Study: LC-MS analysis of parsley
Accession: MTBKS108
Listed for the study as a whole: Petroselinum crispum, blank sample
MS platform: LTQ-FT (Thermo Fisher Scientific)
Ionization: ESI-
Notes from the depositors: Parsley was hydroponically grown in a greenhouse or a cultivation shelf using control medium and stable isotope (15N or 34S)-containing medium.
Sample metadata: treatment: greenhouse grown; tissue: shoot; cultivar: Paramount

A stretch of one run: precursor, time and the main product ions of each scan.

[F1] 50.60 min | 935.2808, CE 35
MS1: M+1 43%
Mass	RA
417.345	12
500.173	7
533.255	8
569.218	12
608.366	13
609.326	16
627.448	100
773.188	7
803.146	15
875.547	28

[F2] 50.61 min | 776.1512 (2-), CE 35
Mass	RA
269.189	36
308.358	23
563.419	20
575.170	23
587.173	100
605.181	80
614.060	41
615.121	34
633.117	84
741.527	28

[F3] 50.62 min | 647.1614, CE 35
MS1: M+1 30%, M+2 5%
Mass	RA
473.390	7
587.246	7
588.203	37
589.203	74
605.223	27
606.186	33
607.248	100
631.195	8

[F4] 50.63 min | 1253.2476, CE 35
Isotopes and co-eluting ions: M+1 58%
Mass	RA
605.411	49
843.462	43
894.029	41
928.845	66
975.936	37
983.750	46
1050.275	13
1168.299	32
1175.903	74
1210.755	100

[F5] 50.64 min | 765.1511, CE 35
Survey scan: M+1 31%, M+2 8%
Mass	RA
618.242	15
677.238	13
678.092	100

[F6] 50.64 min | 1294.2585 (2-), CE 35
Mass	RA
691.464	47
946.427	18
1250.050	18
1274.015	47
1279.481	100

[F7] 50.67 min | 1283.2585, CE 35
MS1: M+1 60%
Mass	RA
562.871	19
717.510	100
851.188	17
945.738	42
958.637	23
959.763	48
1118.399	38
1119.640	24
1250.726	24
1264.945	27

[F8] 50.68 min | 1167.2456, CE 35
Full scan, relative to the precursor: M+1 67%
Mass	RA
433.422	7
474.330	9
605.153	64
606.158	100
650.212	13
724.295	18
758.057	21
877.794	6
1123.406	10
1149.740	7

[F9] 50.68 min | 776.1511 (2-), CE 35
Mass	RA
268.988	60
420.128	39
587.268	85
605.216	85
632.760	94
633.397	100
675.266	48
714.533	53
715.411	68
758.314	97

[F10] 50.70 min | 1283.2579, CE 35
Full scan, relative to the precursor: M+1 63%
Mass	RA
933.220	63
1263.836	100

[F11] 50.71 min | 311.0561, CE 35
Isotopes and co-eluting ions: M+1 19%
Mass	RA
268.008	100
283.094	9

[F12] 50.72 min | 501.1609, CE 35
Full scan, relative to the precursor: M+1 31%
Mass	RA
399.145	100
417.197	6

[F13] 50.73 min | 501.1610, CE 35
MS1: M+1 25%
Mass	RA
399.131	100
417.226	5

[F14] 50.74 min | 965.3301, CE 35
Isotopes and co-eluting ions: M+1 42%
Mass	RA
354.046	33
463.564	25
563.320	84
635.447	30
669.177	35
785.695	25
887.368	62
918.906	61
921.889	28
947.382	100

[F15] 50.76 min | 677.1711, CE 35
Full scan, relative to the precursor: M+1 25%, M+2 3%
Mass	RA
283.894	4
298.997	10
600.107	10
617.089	100
635.240	68
644.313	15
658.585	4

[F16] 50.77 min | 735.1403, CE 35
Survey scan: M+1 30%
Mass	RA
545.065	13
559.339	100
606.316	12
647.152	36
648.755	18
690.406	46
691.411	82
704.585	27
716.325	53
717.310	61

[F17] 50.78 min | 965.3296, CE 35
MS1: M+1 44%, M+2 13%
Mass	RA
473.363	26
587.231	30
731.309	58
788.498	20
789.413	78
921.128	100
929.346	35
933.597	26
945.005	19
947.506	70

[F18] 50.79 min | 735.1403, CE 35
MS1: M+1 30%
Mass	RA
399.123	14
473.406	16
559.277	37
560.292	13
648.160	26
650.097	31
691.575	100
692.677	14
717.108	48
717.860	20

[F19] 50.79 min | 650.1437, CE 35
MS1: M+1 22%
Mass	RA
473.435	100
474.401	23
588.172	35
589.240	39
590.313	88
605.426	22
607.220	52
608.281	74
631.373	80
632.370	24

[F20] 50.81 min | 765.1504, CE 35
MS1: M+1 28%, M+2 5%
Mass	RA
617.158	15
635.249	5
677.089	100

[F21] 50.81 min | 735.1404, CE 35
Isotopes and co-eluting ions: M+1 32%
Mass	RA
559.348	48
613.376	12
615.273	18
647.160	100
649.375	40
673.297	14
691.341	61
704.164	16
716.318	18
717.344	37

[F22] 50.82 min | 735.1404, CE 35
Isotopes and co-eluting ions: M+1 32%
Mass	RA
559.246	33
560.386	12
615.199	9
616.094	8
648.207	10
649.564	14
691.303	100
692.386	18
717.387	32
718.031	12

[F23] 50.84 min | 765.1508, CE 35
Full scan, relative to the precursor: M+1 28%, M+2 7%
Mass	RA
617.111	16
635.212	4
677.057	100

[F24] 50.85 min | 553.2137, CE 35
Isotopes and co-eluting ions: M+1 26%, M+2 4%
Mass	RA
399.111	13
509.313	100

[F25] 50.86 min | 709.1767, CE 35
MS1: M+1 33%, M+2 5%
Mass	RA
545.144	100
563.165	12

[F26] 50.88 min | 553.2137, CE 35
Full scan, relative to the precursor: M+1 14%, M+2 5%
Mass	RA
509.294	100

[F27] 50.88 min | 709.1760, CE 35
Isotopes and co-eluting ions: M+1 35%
Mass	RA
545.197	100
563.217	12

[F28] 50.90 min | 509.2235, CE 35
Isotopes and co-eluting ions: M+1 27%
Mass	RA
223.130	25
241.221	32
291.210	35
329.200	100
405.348	70
423.286	16
449.238	72
465.320	33
467.254	74
491.222	38

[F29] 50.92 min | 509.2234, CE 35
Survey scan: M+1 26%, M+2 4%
Mass	RA
223.170	24
241.158	30
291.269	39
329.285	97
405.211	87
423.221	14
449.189	100
465.312	47
467.229	75
491.263	39

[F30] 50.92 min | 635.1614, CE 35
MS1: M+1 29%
Mass	RA
284.183	22
299.124	100
341.159	6
473.221	4
491.400	6
533.336	4
575.172	38
593.183	31
616.417	4
617.300	14

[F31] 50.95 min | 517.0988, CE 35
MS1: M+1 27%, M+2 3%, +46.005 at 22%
Mass	RA
354.230	54
355.085	100
373.369	33
379.150	23
397.275	29
456.976	28
471.537	20
472.562	23
499.317	50
502.145	74

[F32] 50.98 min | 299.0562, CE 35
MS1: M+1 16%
Mass	RA
284.088	100

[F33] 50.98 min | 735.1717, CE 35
Mass	RA
559.308	12
647.203	62
673.073	17
690.708	45
691.384	100
716.294	5
717.350	9

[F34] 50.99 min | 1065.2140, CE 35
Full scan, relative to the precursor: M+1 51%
Mass	RA
589.544	39
594.928	34
625.513	40
719.362	30
736.991	28
738.421	60
771.460	100
885.395	30
888.829	86
1047.584	78

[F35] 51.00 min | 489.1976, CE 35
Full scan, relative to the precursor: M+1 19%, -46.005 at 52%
Mass	RA
283.068	8
284.077	14
285.115	100
314.157	7
327.298	7
367.180	23
381.057	6
429.202	8
443.300	77
471.276	11

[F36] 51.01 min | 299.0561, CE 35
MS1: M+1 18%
Mass	RA
284.012	100

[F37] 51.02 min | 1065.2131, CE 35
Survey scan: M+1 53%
Mass	RA
589.220	42
709.114	40
739.437	50
768.936	33
859.251	34
871.668	31
887.235	39
889.447	59
959.130	41
1047.262	100

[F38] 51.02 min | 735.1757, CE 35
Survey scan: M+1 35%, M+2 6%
Mass	RA
559.248	6
561.180	5
644.258	5
647.151	33
673.183	18
690.546	17
691.292	100
716.357	5
717.317	8

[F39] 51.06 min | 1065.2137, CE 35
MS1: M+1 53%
Mass	RA
473.194	57
474.244	43
502.302	34
606.316	35
757.293	39
889.708	67
890.380	32
1022.100	100
1034.439	41
1048.215	38

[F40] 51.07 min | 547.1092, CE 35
Mass	RA
269.175	100
270.112	44
271.078	15
385.326	12
415.214	27
501.310	33
502.298	22
526.592	18
528.244	31
529.263	29

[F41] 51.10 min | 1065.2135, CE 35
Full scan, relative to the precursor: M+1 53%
Mass	RA
473.055	100
474.326	26
728.102	35
771.991	22
832.060	37
889.987	14
890.638	19
1022.248	62
1047.386	28
1048.348	58

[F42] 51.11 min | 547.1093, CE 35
Mass	RA
269.037	100
270.134	56
271.219	30
381.201	25
415.392	21
432.001	21
445.104	27
473.441	20
501.095	28
529.340	100

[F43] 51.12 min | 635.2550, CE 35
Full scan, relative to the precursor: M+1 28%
Mass	RA
284.085	5
299.171	25
491.266	100
533.288	61
573.310	11
575.268	7
593.286	6

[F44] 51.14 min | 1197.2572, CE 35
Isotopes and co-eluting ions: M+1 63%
Mass	RA
631.235	21
955.231	100
1006.521	24
1017.537	38
1021.043	40
1095.337	39
1153.540	35
1165.474	18
1169.239	23
1179.660	26

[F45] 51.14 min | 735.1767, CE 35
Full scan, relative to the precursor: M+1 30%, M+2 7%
Mass	RA
437.370	4
555.610	4
559.307	24
691.339	20
701.502	6
717.331	100
718.327	30

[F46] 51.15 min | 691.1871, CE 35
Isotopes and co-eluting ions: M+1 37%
Mass	RA
515.345	20
569.293	5
587.147	42
630.763	8
631.446	10
646.257	6
647.676	7
661.247	12
672.640	29
673.349	100

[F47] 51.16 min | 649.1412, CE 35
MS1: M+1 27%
Mass	RA
471.328	33
472.216	100
473.357	53
586.373	14
589.320	33
607.437	14
616.257	36
618.234	16
630.172	31
631.099	12

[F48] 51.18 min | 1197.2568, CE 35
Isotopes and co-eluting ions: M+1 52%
Mass	RA
515.349	19
545.449	73
563.326	72
815.979	22
873.217	34
925.399	22
1035.363	38
1066.385	31
1109.250	70
1179.407	100

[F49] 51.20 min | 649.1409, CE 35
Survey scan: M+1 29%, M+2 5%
Mass	RA
471.308	26
472.269	100
473.360	46
588.782	11
605.387	9
606.264	13
607.317	13
616.224	64
630.262	46
631.382	32

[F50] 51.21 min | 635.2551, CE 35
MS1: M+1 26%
Mass	RA
299.116	8
300.170	9
491.362	47
492.360	100
533.438	22
534.278	60
574.275	16

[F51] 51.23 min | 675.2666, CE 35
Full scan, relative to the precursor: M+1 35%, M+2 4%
Mass	RA
599.367	57
643.239	100

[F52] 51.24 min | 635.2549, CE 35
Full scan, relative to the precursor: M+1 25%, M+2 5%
Mass	RA
299.113	6
300.089	6
491.242	48
492.295	100
533.278	20
534.258	57
574.335	12

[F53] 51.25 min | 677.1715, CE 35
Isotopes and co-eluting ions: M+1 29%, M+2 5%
Mass	RA
601.129	49
617.674	15
618.443	7
633.162	9
634.186	29
636.224	5
644.604	22
645.358	100
646.342	9
659.450	6

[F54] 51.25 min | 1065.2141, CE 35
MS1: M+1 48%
Mass	RA
729.206	27
844.395	41
890.386	44
891.395	37
1007.423	30
1023.099	47
1033.156	33
1037.206	29
1048.263	100
1049.648	49

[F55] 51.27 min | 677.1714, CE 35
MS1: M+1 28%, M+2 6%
Mass	RA
600.288	19
601.386	5
617.222	5
633.296	100
643.662	7
644.278	33
645.263	8

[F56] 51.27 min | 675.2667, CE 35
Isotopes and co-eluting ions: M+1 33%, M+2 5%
Mass	RA
599.304	52
643.241	100

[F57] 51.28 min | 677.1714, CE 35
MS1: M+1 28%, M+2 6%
Mass	RA
601.389	42
602.314	8
617.801	19
618.491	10
634.178	63
636.132	15
644.310	8
645.365	100
646.336	11
660.244	8

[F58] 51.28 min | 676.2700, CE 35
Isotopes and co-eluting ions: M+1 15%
Mass	RA
599.227	42
600.324	79
643.369	89
644.261	100

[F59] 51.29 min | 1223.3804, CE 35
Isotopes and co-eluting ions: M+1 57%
Mass	RA
527.046	74
605.210	70
652.806	70
1041.943	92
1044.143	47
1050.450	27
1103.347	35
1179.475	100
1181.334	62
1187.615	27

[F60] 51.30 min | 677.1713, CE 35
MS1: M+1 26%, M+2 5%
Mass	RA
600.240	28
601.352	5
617.301	6
633.214	100
635.248	4
644.183	51
645.242	10

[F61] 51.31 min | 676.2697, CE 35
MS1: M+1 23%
Mass	RA
599.681	34
600.439	49
643.198	29
644.255	100

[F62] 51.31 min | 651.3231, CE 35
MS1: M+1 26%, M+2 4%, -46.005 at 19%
Mass	RA
475.368	100
589.357	14
633.301	19

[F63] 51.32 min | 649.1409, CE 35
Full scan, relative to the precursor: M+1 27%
Mass	RA
473.407	100
474.397	19
587.387	8
589.329	19
590.333	7
606.244	12
607.383	11
617.097	7
631.332	63
632.359	22

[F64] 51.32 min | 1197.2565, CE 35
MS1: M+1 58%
Mass	RA
673.337	14
763.792	55
927.106	11
956.328	13
1001.646	22
1054.159	22
1060.703	30
1124.354	17
1166.601	22
1180.330	100

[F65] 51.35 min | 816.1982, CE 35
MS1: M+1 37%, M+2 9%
Mass	RA
605.130	10
772.002	100
797.358	5

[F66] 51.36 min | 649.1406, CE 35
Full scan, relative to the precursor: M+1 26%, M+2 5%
Mass	RA
473.312	100
474.504	20
505.535	13
588.339	8
589.318	9
605.378	10
608.395	12
617.131	9
631.228	76
632.180	24

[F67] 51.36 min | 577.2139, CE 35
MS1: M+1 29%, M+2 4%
Mass	RA
241.165	15
299.212	5
301.179	7
445.179	14
475.171	6
517.182	66
533.266	71
535.281	100
558.399	5
559.239	10

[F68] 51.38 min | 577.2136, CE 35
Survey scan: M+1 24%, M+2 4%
Mass	RA
299.100	13
301.202	8
444.434	6
445.246	10
475.316	6
517.298	78
533.197	77
535.353	100
558.649	8
559.446	16

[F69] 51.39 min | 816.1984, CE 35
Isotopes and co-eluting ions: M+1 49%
Mass	RA
285.093	4
605.252	11
771.698	36
772.304	100
797.279	5
798.256	5

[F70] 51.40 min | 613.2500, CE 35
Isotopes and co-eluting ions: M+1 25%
Mass	RA
193.117	49
235.066	24
275.154	71
337.156	94
355.185	25
377.227	42
507.254	100
557.266	25
569.180	33
595.314	69

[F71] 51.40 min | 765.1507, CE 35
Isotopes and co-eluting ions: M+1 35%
Mass	RA
548.321	5
616.997	9
677.128	100
680.616	6
687.270	5
702.277	6
720.450	12
721.308	21
746.154	8
747.307	21

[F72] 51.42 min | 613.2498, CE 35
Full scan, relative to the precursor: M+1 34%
Mass	RA
193.040	66
233.186	9
235.170	29
275.253	79
337.164	87
355.079	29
507.309	100
553.205	11
557.219	42
595.383	19

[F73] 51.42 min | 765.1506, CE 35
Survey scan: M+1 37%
Mass	RA
588.506	11
617.132	6
642.807	4
677.062	100
719.332	7
720.321	10
721.193	12
746.231	10
747.519	12

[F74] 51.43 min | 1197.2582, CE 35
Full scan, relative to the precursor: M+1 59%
Mass	RA
474.213	100
752.225	54
799.017	19
927.600	36
1021.245	13
1135.965	39
1150.216	51
1180.524	16

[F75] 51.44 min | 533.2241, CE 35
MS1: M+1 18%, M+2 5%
Mass	RA
174.970	30
315.172	20
377.067	89
429.223	100
447.271	20
471.198	15
473.105	87
491.191	82
499.324	48
515.120	72

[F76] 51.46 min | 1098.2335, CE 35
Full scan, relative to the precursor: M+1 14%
Mass	RA
536.454	23
564.114	11
834.195	10
877.115	11
892.432	12
921.411	100
922.449	29
975.515	11
1053.274	19
1054.438	13

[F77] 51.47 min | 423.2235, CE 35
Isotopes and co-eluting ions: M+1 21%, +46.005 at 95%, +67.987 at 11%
Mass	RA
161.070	16
291.138	100

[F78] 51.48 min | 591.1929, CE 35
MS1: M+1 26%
Mass	RA
415.309	100
429.287	17
433.432	13
445.274	91
453.298	17
531.154	19
545.383	39
549.154	26
559.670	17
573.153	28

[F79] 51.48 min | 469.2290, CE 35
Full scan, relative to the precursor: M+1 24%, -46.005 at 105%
Mass	RA
162.994	17
289.048	10
325.197	64
330.064	7
379.378	10
407.425	26
423.341	100
425.299	31
441.431	19
451.235	33

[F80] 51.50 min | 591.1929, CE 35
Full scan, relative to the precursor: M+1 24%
Mass	RA
415.252	91
427.251	21
445.239	100
531.235	15
547.278	13
549.329	22
559.376	24
570.019	13
572.658	19
573.386	31

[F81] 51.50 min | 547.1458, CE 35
Mass	RA
253.082	35
295.236	4
299.139	77
502.968	100

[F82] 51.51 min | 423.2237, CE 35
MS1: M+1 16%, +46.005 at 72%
Mass	RA
161.030	18
291.300	100

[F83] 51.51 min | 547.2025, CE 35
Mass	RA
253.119	36
295.161	5
299.125	98
502.522	19
503.132	100

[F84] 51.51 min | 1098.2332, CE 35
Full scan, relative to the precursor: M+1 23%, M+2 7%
Mass	RA
485.076	11
921.294	100
922.425	25
931.381	13
965.602	16
994.629	14
1011.942	15
1053.414	37
1067.685	20
1079.398	15

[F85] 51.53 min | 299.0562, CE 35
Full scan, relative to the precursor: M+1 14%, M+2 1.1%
Mass	RA
284.076	100

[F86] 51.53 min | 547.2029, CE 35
Mass	RA
253.079	34
299.138	71
502.959	100

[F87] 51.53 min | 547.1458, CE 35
Mass	RA
199.107	5
241.104	5
253.174	43
295.161	6
299.065	79
502.974	100

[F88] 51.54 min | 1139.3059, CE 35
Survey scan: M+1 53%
Mass	RA
563.309	57
829.267	99
833.216	94
940.919	60
951.177	100
1063.304	100
1079.615	91
1091.470	65
1107.349	94
1121.034	71

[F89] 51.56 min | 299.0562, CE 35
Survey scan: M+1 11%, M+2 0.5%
Mass	RA
284.103	100

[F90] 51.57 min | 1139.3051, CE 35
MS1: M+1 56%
Mass	RA
815.347	100
1095.442	60
1121.598	15

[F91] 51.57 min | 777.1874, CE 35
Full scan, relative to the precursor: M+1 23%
Mass	RA
732.534	16
733.175	100

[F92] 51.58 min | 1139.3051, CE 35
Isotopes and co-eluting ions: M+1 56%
Mass	RA
460.698	57
563.433	22
651.279	35
721.916	63
846.613	100
869.772	57
976.373	32
1096.398	66
1109.880	34
1122.439	18

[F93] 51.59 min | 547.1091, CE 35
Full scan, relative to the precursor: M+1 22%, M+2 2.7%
Mass	RA
199.101	11
241.165	10
253.060	59
295.167	7
299.108	84
325.115	6
385.053	5
502.461	12
503.091	100

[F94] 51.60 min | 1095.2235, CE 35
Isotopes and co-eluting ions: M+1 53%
Mass	RA
504.303	8
545.138	10
787.546	4
823.273	7
901.642	9
919.519	100
1051.414	30
1077.498	19

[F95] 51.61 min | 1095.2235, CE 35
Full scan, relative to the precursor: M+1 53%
Mass	RA
546.687	7
547.738	6
894.641	7
919.409	100
920.431	34
967.426	5
1051.359	26
1052.360	12
1053.544	7

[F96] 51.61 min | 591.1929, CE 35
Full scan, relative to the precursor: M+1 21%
Mass	RA
284.143	21
415.222	61
416.329	100
428.241	16
445.279	66
446.188	72
548.374	34
550.227	50
573.413	28
574.427	41

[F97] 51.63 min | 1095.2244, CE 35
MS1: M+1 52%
Mass	RA
417.234	5
587.203	26
695.548	5
750.565	5
919.490	100
931.473	8
1009.166	6
1033.285	5
1051.353	19
1077.239	36

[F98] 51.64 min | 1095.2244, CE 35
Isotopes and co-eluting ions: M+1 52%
Mass	RA
507.492	14
563.522	12
587.063	8
619.551	14
919.434	100
920.526	64
958.244	13
1051.612	28
1052.650	12
1078.372	12

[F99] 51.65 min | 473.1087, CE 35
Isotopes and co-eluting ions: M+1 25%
Mass	RA
268.092	17
269.070	100
413.172	16

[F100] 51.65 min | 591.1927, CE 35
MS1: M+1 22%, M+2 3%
Mass	RA
398.075	9
415.291	90
416.395	100
445.172	32
446.179	88
447.061	11
463.394	9
517.330	10
548.660	18
574.373	43
